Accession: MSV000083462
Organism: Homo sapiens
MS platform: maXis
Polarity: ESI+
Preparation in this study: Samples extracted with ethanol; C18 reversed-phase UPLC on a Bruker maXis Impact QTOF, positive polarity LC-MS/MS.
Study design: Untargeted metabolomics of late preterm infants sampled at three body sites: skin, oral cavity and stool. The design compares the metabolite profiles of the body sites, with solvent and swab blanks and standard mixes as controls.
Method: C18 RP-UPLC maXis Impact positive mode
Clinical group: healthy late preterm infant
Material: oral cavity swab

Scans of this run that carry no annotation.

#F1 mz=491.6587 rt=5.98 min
strong (>30%): 105.0340 149.0607 334.0987
medium (5-30%): 150.0642 184.0744 197.0134 215.0243 267.0555 285.0659 335.1014 371.0827 389.0930 475.1092 476.1129
weak (<5%): 106.0373 179.0029 273.0794 345.0677

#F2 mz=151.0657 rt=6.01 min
strong (>30%): 95.0495 105.0354
medium (5-30%): 77.0390 106.0386 149.0608
weak (<5%): 78.0424 96.0527

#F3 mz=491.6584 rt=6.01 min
strong (>30%): 105.0339 149.0606 334.0986
medium (5-30%): 150.0640 197.0134 215.0242 267.0551 285.0666 335.1017 371.0828 389.0927 475.1089 476.1122
weak (<5%): 106.0374 179.0028 273.0790 345.0665 372.0859

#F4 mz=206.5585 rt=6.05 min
strong (>30%): 105.0346 179.0019 197.0140
medium (5-30%): 77.0388 95.0496 106.0397 116.9999 150.9869 160.9919 198.0159
weak (<5%): 168.9974 202.0169

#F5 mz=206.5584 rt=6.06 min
strong (>30%): 95.0501 105.0350 160.9917 179.0021 197.0133
medium (5-30%): 77.0390 106.0406 117.0007 150.9857 168.9974

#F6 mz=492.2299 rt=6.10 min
strong (>30%): 105.0341 149.0607 334.0983
medium (5-30%): 150.0632 184.0745 197.0127 215.0253 267.0564 285.0641 335.1006 371.0817 373.2265 389.0923 475.1098 476.1104
weak (<5%): 326.1685 335.1707 355.2154

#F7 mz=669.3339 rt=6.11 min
strong (>30%): 373.2282 391.2384
medium (5-30%): 337.1075 353.0816 353.2016 355.2192 371.2123 374.2312 389.2230 392.2410 667.3095 669.3328
weak (<5%): 149.0601 227.1311 247.0868 261.1021 338.1117 372.2143

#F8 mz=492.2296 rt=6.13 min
strong (>30%): 105.0341 149.0602 334.0990
medium (5-30%): 150.0647 184.0743 197.0147 215.0241 267.0590 285.0657 335.1017 371.0825 389.0930 475.1087 476.1108 489.2839
weak (<5%): 179.0034 263.0858 490.2888

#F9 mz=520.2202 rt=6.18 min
strong (>30%): 149.0605 184.0744
medium (5-30%): 185.0776
weak (<5%): 105.0338 125.0004 150.0639 193.0862

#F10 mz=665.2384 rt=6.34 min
strong (>30%): 337.1064 351.1218
medium (5-30%): 338.1088 352.1253
weak (<5%): 335.2199 337.2350 353.1268 371.2115

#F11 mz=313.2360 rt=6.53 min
strong (>30%): 105.0337 149.0601
medium (5-30%): 150.0643 313.2347
weak (<5%): 125.0603

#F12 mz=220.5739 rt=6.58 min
strong (>30%): 105.0337 179.0024 197.0124 215.0233
medium (5-30%): 56.9666 77.0392 95.0495 117.0038 150.9852 160.9889 168.9927
weak (<5%): 180.0094 199.0193 202.0147 216.0267 217.0309

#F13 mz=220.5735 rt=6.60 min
strong (>30%): 105.0341 179.0023 197.0127 215.0228
medium (5-30%): 56.9650 77.0407 95.0493 106.0384 150.9823 160.9946 168.9950 199.0467 216.0257
weak (<5%): 145.1034

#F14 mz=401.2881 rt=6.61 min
strong (>30%): 401.2883
medium (5-30%): 105.0330 163.0757 215.0236 399.2738 399.3054
weak (<5%): 85.0279 95.0832 107.0851 133.1030 135.1179 145.1033 147.1149 149.0608 197.0181 199.0266 365.2834 398.3249

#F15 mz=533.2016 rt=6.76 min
strong (>30%): 105.0336 163.0758 362.1287 399.1119 503.1385
medium (5-30%): 106.0371 149.0600 164.0789 197.0126 215.0231 301.1100 363.1308 381.1022 400.1156 504.1411 521.1486 522.1520
weak (<5%): 179.0022

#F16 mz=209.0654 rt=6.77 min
strong (>30%): 105.0336 179.0004 197.0123
medium (5-30%): 77.0377 95.0486 149.0605 150.0620 160.9914 180.0089

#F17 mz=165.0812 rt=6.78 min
strong (>30%): 95.0492 105.0350
medium (5-30%): 77.0385 106.0379
weak (<5%): 96.0519

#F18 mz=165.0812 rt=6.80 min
strong (>30%): 95.0491 105.0348
medium (5-30%): 77.0387 106.0374
weak (<5%): 78.0426 96.0527

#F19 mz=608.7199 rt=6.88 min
strong (>30%): 133.0876 605.4312 606.4351
medium (5-30%): 89.0605 102.0691 121.0659 124.0816 144.0787 147.0815 166.0921 177.1152 188.1072 247.2084 291.2360 407.2096 451.2354 495.2623
weak (<5%): 165.0925

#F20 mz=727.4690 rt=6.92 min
strong (>30%): 89.0622 133.0898 177.1174 247.2132 291.2408 724.4474 724.9507
medium (5-30%): 121.0682 124.0846 144.0814 147.0852 165.0959 166.0959 221.1457 407.2156 451.2435 495.2712 725.4565

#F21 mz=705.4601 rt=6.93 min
strong (>30%): 89.0623 133.0900 177.1176 247.2132 291.2408 365.1465 702.4341 702.9377
medium (5-30%): 102.0702 121.0684 124.0842 144.0813 165.0965 166.0962 366.1499 407.2159 451.2427 703.4397

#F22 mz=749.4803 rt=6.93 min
strong (>30%): 749.4716
medium (5-30%): 89.0621 133.0897 144.0814 166.0953 177.1178 247.2135 291.2406 746.4622 746.9666
weak (<5%): 121.0681 124.0845 165.0955 221.1452 407.2149 451.2423 495.2710 747.4714

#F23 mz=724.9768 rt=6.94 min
strong (>30%): 89.0621 133.0897 177.1176 247.2132 291.2403
medium (5-30%): 102.0708 121.0681 124.0843 144.0814 147.0847 165.0962 166.0963 188.1090 221.1444 292.2439 407.2151 451.2441 495.2702

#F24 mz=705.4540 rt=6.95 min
strong (>30%): 705.4459
medium (5-30%): 89.0625 133.0902 177.1183 247.2135 291.2416 365.1478 702.4369 702.9389 703.4432
weak (<5%): 121.0684 124.0853 144.0819 165.0967 166.0955 366.1524 407.2162 451.2455

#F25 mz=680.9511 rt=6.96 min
strong (>30%): 89.0625 121.0687 133.0904 177.1180 247.2138 291.2415 365.1480
medium (5-30%): 124.0850 144.0819 147.0854 165.0963 166.0965 188.1100 337.1170 366.1520 407.2162 451.2453 677.4633

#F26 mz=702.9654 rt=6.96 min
strong (>30%): 89.0626 133.0903 144.0818 177.1183 247.2137 291.2412 365.1479
medium (5-30%): 102.0706 121.0685 124.0849 147.0850 165.0963 166.0959 188.1097 221.1459 407.2162 451.2442 495.2732

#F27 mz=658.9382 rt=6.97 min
strong (>30%): 89.0623 121.0682 133.0903 144.0818 177.1181 247.2138 291.2413
medium (5-30%): 102.0709 124.0850 147.0853 149.1004 165.0967 166.0967 188.1104 221.1447 407.2175 451.2433 495.2694

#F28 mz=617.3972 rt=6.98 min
strong (>30%): 89.0624 133.0900 177.1173 247.2130 540.0212 614.3792 614.8809 615.3812
medium (5-30%): 121.0687 124.0843 144.0815 147.0849 165.0957 291.2411 451.2439 476.0073 478.0027 558.0326

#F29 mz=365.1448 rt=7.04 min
strong (>30%): 365.1446
medium (5-30%): 89.0619 105.0354 109.1035 133.0875 241.2232 243.1037
weak (<5%): 85.1000 149.0620

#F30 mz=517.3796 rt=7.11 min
strong (>30%): 517.3810
weak (<5%): 89.0611 102.0704 121.0675 125.0979 133.0888 177.1180 227.1330 245.1439 275.1160 515.3295 515.3733

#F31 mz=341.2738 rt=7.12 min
strong (>30%): 105.0354 163.0791 341.2739
medium (5-30%): 164.0828
weak (<5%): 106.0383 251.0843 273.1014 339.2368

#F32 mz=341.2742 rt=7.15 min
strong (>30%): 105.0356 163.0792 341.2739
medium (5-30%): 164.0819
weak (<5%): 95.0510 106.0375 119.0885 161.0677 163.0308 183.0798 189.0471 207.0577 233.0740 251.0865 277.1065 318.2122 321.1303 339.2304

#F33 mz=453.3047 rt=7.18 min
strong (>30%): 450.2950 450.7957 453.3029
medium (5-30%): 89.0614 133.0889 177.1166 241.2218 251.0852 277.1028 451.2965
weak (<5%): 85.1028 87.0454 207.0581 233.0734 275.1134 428.2780 428.7798 451.7968

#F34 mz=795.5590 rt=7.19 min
strong (>30%): 795.5591
weak (<5%): 133.0880 793.5435

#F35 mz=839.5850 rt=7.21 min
strong (>30%): 839.5865
weak (<5%): 89.0611 133.0879 177.1151 835.6358 836.6394 837.5695

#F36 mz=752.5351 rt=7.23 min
strong (>30%): 752.5350
weak (<5%): 749.5136

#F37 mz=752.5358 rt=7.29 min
strong (>30%): 751.5323 752.5362

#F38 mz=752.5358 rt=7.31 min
strong (>30%): 751.5328 752.5365

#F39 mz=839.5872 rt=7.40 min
strong (>30%): 839.5859
weak (<5%): 89.0601 133.0884 177.1160 723.4643

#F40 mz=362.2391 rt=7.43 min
strong (>30%): 362.2395
medium (5-30%): 161.0691 181.0415 207.0570 225.0687 227.1097 233.0755 249.1236 251.0842 277.1009 321.1285 340.2258
weak (<5%): 163.0309 183.0823 205.0948 271.1360 296.1986 340.7290

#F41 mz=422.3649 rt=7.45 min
strong (>30%): 152.9979 162.9826 180.9934
medium (5-30%): 134.9867 199.0043 237.0572
weak (<5%): 181.9967

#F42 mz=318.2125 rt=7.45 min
strong (>30%): 207.0582 251.0852 318.2123
medium (5-30%): 105.0357 145.0193 149.0624 150.0658 161.0679 163.0320 181.0421 183.0819 189.0477 205.0968 225.0693 227.1103 233.0743 277.1001 296.1991

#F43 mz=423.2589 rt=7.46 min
strong (>30%): 152.9979 162.9825 180.9935
medium (5-30%): 134.9868 199.0044
weak (<5%): 181.9971 237.0570

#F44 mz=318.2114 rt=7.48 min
strong (>30%): 149.0628 251.0851 318.2119
medium (5-30%): 105.0355 150.0658 161.0676 163.0305 181.0439 183.0819 189.0471 205.0942 207.0582 225.0683 227.1102 233.0749 277.1011 296.1997 296.6997

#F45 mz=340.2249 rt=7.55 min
strong (>30%): 105.0356 163.0788 251.0845 340.2252
medium (5-30%): 161.0678 163.0301 181.0419 183.0830 189.0482 207.0580 227.1104 233.0734 249.1219 277.1009 298.2788 303.1147 318.2129 321.1272

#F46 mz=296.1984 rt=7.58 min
strong (>30%): 161.0677 163.0310 183.0825 207.0577 233.0745 251.0853 277.0999 296.1983
medium (5-30%): 119.0041 139.0546 145.0202 148.0592 181.0418 189.0475 205.0943 208.0623 225.0667 274.1859

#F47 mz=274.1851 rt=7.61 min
strong (>30%): 161.0677 163.0298 181.0415 183.0807 207.0584 233.0741 251.0838 274.1839
medium (5-30%): 100.9930 119.0032 126.0479 137.0162 139.0549 145.0199 148.0585 189.0469 208.0628 225.0692

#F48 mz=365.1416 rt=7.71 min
strong (>30%): 365.1429
medium (5-30%): 133.1059 157.1019 177.0066 243.1029 251.0851 362.7370

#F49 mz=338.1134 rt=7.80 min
strong (>30%): 98.9777 116.9875 145.1042 158.9997 177.0110 338.1116
medium (5-30%): 92.0569 107.0865 121.1018 133.1051 134.9974 159.1187 195.0201 207.0580

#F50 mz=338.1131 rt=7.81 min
strong (>30%): 98.9763 116.9874 158.9990 177.0090 338.1119
medium (5-30%): 131.0883 134.9993 336.3028

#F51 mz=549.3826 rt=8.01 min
strong (>30%): 549.3830
medium (5-30%): 546.4117 547.3643
weak (<5%): 155.0710 233.0823 337.1096 338.1067 381.1927 411.3570 421.2238 546.3452 546.5948 547.3126 547.4081

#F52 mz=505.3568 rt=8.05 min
strong (>30%): 505.3566
medium (5-30%): 502.3862
weak (<5%): 95.0876 107.0900 125.0975 149.0613 156.0786 186.0866 199.0975 243.1222 337.1689 338.1692 377.1949 503.3444 503.3859

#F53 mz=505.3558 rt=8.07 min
strong (>30%): 502.3864 505.3568
medium (5-30%): 503.3881
weak (<5%): 337.1657 501.3782

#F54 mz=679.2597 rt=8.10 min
strong (>30%): 337.1093 365.1406
medium (5-30%): 158.0833 184.0757 338.1125 366.1428 514.4159 515.4193 677.4876
weak (<5%): 140.0740 176.0950 243.1010 367.1457 496.4051 677.2435

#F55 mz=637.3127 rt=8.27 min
strong (>30%): 393.0912 525.1866 581.2493 582.2527 637.3122
medium (5-30%): 147.1185 337.0275 394.0941 469.1234 526.1885 583.2548
weak (<5%): 239.0498 295.1124 338.0293

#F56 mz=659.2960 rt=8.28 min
strong (>30%): 659.2947
medium (5-30%): 657.4636
weak (<5%): 133.0875 165.1186 189.1124 391.1692 526.1862 582.2530 583.2609 639.3182 656.4459 657.3690

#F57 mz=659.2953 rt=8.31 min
strong (>30%): 659.2953
medium (5-30%): 657.4622
weak (<5%): 184.0707 227.1292 365.1340 582.2520 583.2533 639.3233 656.4436

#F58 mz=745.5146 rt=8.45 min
strong (>30%): 745.5154
medium (5-30%): 184.0762
weak (<5%): 89.0634 133.0876 193.1284 309.2808 310.2837 311.2894 337.1060 339.2968 385.2775 411.3613 431.2947 568.4560 605.5573 742.5016 742.5344 743.4948

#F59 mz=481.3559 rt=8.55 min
strong (>30%): 481.3549
medium (5-30%): 479.3433
weak (<5%): 95.0869 125.0978 161.0981 189.1126 239.2399 478.3592

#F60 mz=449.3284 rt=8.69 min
strong (>30%): 449.3271
weak (<5%): 95.0903 133.0917 187.1481 447.2359 447.2915

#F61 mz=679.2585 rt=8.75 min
strong (>30%): 337.1086 365.1390
medium (5-30%): 338.1122 366.1417 677.4626
weak (<5%): 367.1424 675.9530 676.4571

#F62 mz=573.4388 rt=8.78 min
strong (>30%): 573.4410
medium (5-30%): 257.0316 261.1153 337.1081 365.1389 571.4182
weak (<5%): 109.1022 183.0405 199.1335 239.0208 258.0369 338.1116 366.1389 397.3512 411.3666 570.4442

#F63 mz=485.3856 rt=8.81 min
strong (>30%): 485.3849
weak (<5%): 105.0364 466.3983 467.4038 483.3480

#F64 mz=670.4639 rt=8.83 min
strong (>30%): 670.4640
medium (5-30%): 667.5157
weak (<5%): 117.0940 175.1345 186.1261 233.1794 278.9950 389.2506 407.2080 408.2165 447.2932 505.3438 561.3583 563.3828 621.4270 650.6133 667.4268 668.5124

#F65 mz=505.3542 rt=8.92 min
strong (>30%): 505.3553
weak (<5%): 249.1129 461.3354 502.3478 503.3466

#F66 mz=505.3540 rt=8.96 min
strong (>30%): 505.3543
weak (<5%): 249.1084 502.3398 503.3455 503.3896

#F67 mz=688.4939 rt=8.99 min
strong (>30%): 117.0925 175.1335 233.1776 389.2548 447.2971 505.3415 563.3798 621.4258 686.4601 686.9606
medium (5-30%): 99.0819 157.1062 227.1306 331.2125 679.4630 685.4446 685.4860 688.4995

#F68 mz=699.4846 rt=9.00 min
strong (>30%): 184.0746 699.4835
weak (<5%): 117.0922 157.1247 175.1341 186.1268 313.2026 339.2923 349.1881 389.2548 447.2978 505.3393 563.3812 621.4271 679.4694 696.4658 697.4722 697.9693

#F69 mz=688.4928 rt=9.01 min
strong (>30%): 115.0768 117.0921 157.1064 157.1226 175.1357 227.1288 233.1748 313.2019 331.2101 389.2555 447.2960 505.3447 563.3824 621.4247 679.4650 686.4565
medium (5-30%): 397.2273 483.3728

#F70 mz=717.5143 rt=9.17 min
strong (>30%): 117.0917 175.1342 184.0747 186.1252 233.1762 389.2541 409.2723 438.2943 447.2970 467.3180 496.3350 505.3403 563.3832 575.5077 621.4275 679.4700 715.5360
medium (5-30%): 157.1245

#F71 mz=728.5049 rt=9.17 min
strong (>30%): 728.5059
medium (5-30%): 184.0752 725.5023 725.8388 726.1733 726.5074
weak (<5%): 117.0912 157.1242 175.1359 186.1242 233.1771 389.2532 447.2937 563.3811 621.4246 679.4661 724.9728 726.8461

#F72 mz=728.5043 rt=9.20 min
strong (>30%): 728.5060
medium (5-30%): 184.0752 725.5058 725.8380 726.1728 726.5062
weak (<5%): 117.0915 157.1056 175.1355 186.1250 389.2544 447.2971 505.3375 563.3826 621.4220 679.4680 724.9822 726.8441

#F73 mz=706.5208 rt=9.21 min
strong (>30%): 184.0752 365.1391
medium (5-30%): 87.0448 99.0811 108.0861 115.0766 117.0915 137.1064 157.1232 175.1339 185.0798 233.1772 366.1432 702.9535 703.4703 703.5276
weak (<5%): 166.1299 291.2181

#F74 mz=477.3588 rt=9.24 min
strong (>30%): 477.3589
weak (<5%): 477.2090
